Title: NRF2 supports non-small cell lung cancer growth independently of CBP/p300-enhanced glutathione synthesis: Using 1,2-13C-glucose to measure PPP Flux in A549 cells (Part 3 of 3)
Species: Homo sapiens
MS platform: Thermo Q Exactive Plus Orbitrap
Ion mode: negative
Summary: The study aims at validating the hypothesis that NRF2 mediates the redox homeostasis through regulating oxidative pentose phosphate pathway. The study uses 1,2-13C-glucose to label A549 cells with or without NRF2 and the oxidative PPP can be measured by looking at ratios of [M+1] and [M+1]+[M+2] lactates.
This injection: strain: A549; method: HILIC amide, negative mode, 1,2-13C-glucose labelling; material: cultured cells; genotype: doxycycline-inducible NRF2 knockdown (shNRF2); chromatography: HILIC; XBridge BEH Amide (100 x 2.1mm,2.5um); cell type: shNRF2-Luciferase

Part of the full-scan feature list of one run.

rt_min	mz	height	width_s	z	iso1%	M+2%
3.44	131.083	3.4e5	4	-	-	-
3.45	87.019	3.4e5	4	-	-	-
3.45	198.074	3.5e6	4	-	-	-
3.45	242.101	2.2e6	3	1	16	-
3.45	244.108	1.4e6	3	-	-	-
3.45	315.059	8.8e5	8	-	-	-
3.45	313.052	5.6e5	6	-	-	-
3.45	317.126	5.5e5	2	-	-	-
3.45	312.157	4.2e5	2	-	-	-
3.45	315.121	3.9e5	1	-	-	-
3.45	258.066	3.0e5	3	-	-	-
3.46	314.128	1.3e6	6	1	20	28
3.46	145.041	4.5e5	3	-	-	-
3.46	202.108	4.0e5	2	-	-	-
3.46	92.033	3.9e6	11	-	-	-
3.46	269.026	4.1e5	9	-	-	-
3.46	385.053	3.9e5	6	-	-	-
3.46	381.040	3.9e5	2	-	-	-
3.46	429.079	3.5e5	6	-	-	-
3.47	134.046	3.4e6	1	-	-	-
3.47	310.115	8.1e5	5	-	-	-
3.47	173.081	6.1e5	2	-	-	-
3.47	125.899	8.9e5	4	-	-	-
3.48	317.065	6.8e5	9	-	-	-
3.48	353.193	5.6e5	2	-	-	-
3.48	337.013	3.2e5	4	-	-	-
3.48	315.140	3.8e6	5	-	-	-
3.48	260.082	2.8e6	4	1	10	38
3.48	174.955	3.4e5	9	-	-	-
3.50	270.111	5.5e5	5	-	-	-
3.50	248.986	3.2e5	13	-	-	-
3.50	91.058	1.6e6	1	-	-	-
3.50	268.104	1.3e6	6	1	15	-
3.50	195.810	3.9e5	2	-	-	-
3.50	319.154	3.0e5	4	-	-	-
3.51	436.085	5.0e5	4	-	-	-
3.51	134.046	4.3e6	3	-	-	-
3.51	130.050	2.0e6	5	-	-	-
3.51	91.058	1.5e6	3	-	-	-
3.52	197.807	4.7e5	3	-	-	-
3.52	132.057	4.4e5	4	-	-	-
3.52	348.870	4.8e5	6	-	-	-
3.53	125.899	8.3e5	3	-	-	-
3.53	383.046	5.1e5	7	-	-	-
3.53	271.032	4.4e5	8	-	-	-
3.53	177.956	3.8e5	4	-	-	-
3.54	123.901	2.7e6	5	-	-	-
3.54	87.008	1.0e6	23	-	-	-
3.54	224.999	3.4e5	9	-	-	-
3.54	89.940	3.2e5	8	-	-	-
3.55	117.018	4.0e5	2	-	-	-
3.55	339.020	3.2e5	7	-	-	-
3.55	353.193	3.6e5	3	-	-	-
3.55	116.034	3.1e5	4	-	-	-
3.55	159.018	3.9e6	12	-	-	-
3.55	145.050	1.4e6	2	1	9	-
3.56	244.026	3.3e5	3	-	-	-
3.56	244.108	1.0e6	3	-	-	-
3.57	248.960	3.9e5	8	-	-	-
3.57	242.101	1.4e6	3	-	-	-
3.57	132.011	1.1e6	4	-	-	-
3.57	125.899	8.1e5	3	-	-	-
3.57	454.111	3.0e5	3	-	-	-
3.58	217.039	4.0e6	5	1	4	33
3.58	103.030	8.1e5	3	-	-	-
3.58	217.030	7.8e5	4	-	-	-
3.58	143.034	6.9e5	5	-	-	-
3.58	395.049	4.4e5	3	-	-	-
3.58	314.083	3.9e5	3	-	-	-
3.58	61.019	3.0e5	2	-	-	-
3.58	215.032	2.4e6	5	-	-	-
3.58	163.051	1.7e6	4	-	-	-
3.58	225.061	7.8e5	6	-	-	-
3.58	131.034	4.5e5	4	-	-	-
3.58	91.001	4.4e5	2	-	-	-
3.58	83.024	3.8e5	8	-	-	-
3.58	248.962	3.6e5	6	-	-	-
3.59	111.019	2.1e6	18	-	-	-
3.59	119.034	9.2e5	5	1	15	-
3.59	101.023	9.0e5	6	-	-	-
3.59	133.041	4.3e5	5	-	-	-
3.59	125.023	3.6e5	9	-	-	-
3.59	115.030	2.1e6	5	-	-	-
3.59	71.013	2.1e6	4	-	-	-
3.59	73.019	1.4e6	4	-	-	-
3.59	145.041	1.2e6	4	-	-	-
3.59	161.045	9.1e5	5	-	-	-
3.59	310.151	8.5e5	3	1	14	-
3.59	227.068	8.1e5	4	-	-	-
3.59	121.041	6.1e5	4	-	-	-
3.59	60.016	4.7e5	5	-	-	-
3.60	198.074	3.0e6	4	1	7	-
3.60	312.158	1.4e6	3	1	14	-
3.60	219.018	5.2e5	1	-	-	-
3.60	264.935	4.0e5	2	-	-	-
3.61	130.957	2.9e6	1	-	-	-
3.61	172.985	1.7e6	5	-	-	-
3.61	130.930	9.4e5	5	-	-	-
3.61	108.901	3.1e5	1	-	-	-
3.62	196.946	1.0e6	5	-	-	-
